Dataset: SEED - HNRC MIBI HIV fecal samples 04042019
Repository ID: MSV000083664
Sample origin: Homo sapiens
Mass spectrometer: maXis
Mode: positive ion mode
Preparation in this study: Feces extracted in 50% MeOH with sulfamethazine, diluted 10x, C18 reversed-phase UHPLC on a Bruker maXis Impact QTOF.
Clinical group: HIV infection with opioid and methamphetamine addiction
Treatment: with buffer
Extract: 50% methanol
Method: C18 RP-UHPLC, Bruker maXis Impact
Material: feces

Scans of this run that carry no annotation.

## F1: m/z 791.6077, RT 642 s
x 537.3457 | ab 2 / x 639.5007 | ab 1 / x 640.5104 | ab 1 / x 731.5037 | ab 1 / x 732.4926 | ab 1 / x 788.0428 | ab 1 / x 788.6009 | ab 1 / x 789.5018 | ab 1 / x 789.5875 | ab 1 / x 790.0464 | ab 1 / x 791.6085 | ab 100

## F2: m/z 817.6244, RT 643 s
x 537.3448 | ab 1 / x 815.6110 | ab 1 / x 817.6249 | ab 100

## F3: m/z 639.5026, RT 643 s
x 337.2758 | ab 3 / x 338.2833 | ab 2 / x 357.2857 | ab 4 / x 359.2595 | ab 4 / x 462.2732 | ab 8 / x 637.4178 | ab 2 / x 639.5010 | ab 100

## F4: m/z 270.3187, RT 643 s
x 186.2233 | ab 28 / x 254.2464 | ab 6 / x 256.2705 | ab 5 / x 270.3186 | ab 100

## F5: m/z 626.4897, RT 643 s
x 355.0708 | ab 6 / x 393.9732 | ab 4 / x 540.0106 | ab 7 / x 541.0157 | ab 12 / x 553.3032 | ab 3 / x 559.0280 | ab 5 / x 560.0226 | ab 4 / x 623.0369 | ab 92 / x 623.5081 | ab 4 / x 624.0397 | ab 26 / x 624.4981 | ab 4 / x 624.6437 | ab 4 / x 626.4911 | ab 100

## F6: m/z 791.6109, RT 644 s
x 277.2195 | ab 4 / x 374.2126 | ab 4 / x 639.5028 | ab 21 / x 640.5005 | ab 8 / x 715.5439 | ab 3 / x 723.5983 | ab 5 / x 731.4990 | ab 3 / x 789.0237 | ab 4 / x 789.5759 | ab 4 / x 791.6055 | ab 100

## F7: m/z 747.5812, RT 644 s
x 493.3172 | ab 2 / x 494.3166 | ab 1 / x 744.0045 | ab 1 / x 744.5074 | ab 1 / x 745.5018 | ab 1 / x 747.5820 | ab 100

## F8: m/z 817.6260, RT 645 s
x 537.3441 | ab 1 / x 817.6246 | ab 100

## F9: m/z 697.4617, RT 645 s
x 80.9494 | ab 19 / x 82.9465 | ab 14 / x 149.0926 | ab 3 / x 337.2774 | ab 5 / x 341.2820 | ab 4 / x 416.3206 | ab 7 / x 417.3360 | ab 4 / x 508.3493 | ab 3 / x 639.5000 | ab 100 / x 640.5089 | ab 40 / x 641.5043 | ab 12 / x 694.4631 | ab 4 / x 694.5467 | ab 6 / x 695.5312 | ab 8

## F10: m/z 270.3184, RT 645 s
x 184.2097 | ab 5 / x 186.2250 | ab 43 / x 187.2295 | ab 6 / x 254.2493 | ab 9 / x 270.3188 | ab 100

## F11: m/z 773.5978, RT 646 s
x 493.3198 | ab 2 / x 494.3159 | ab 1 / x 639.5011 | ab 1 / x 773.5977 | ab 100

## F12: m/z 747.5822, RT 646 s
x 327.2308 | ab 2 / x 419.2553 | ab 2 / x 493.3091 | ab 3 / x 613.4882 | ab 1 / x 701.5158 | ab 29 / x 702.5204 | ab 18 / x 703.5240 | ab 3 / x 744.0192 | ab 2 / x 744.5080 | ab 2 / x 745.5203 | ab 1 / x 745.5921 | ab 2 / x 747.5815 | ab 100
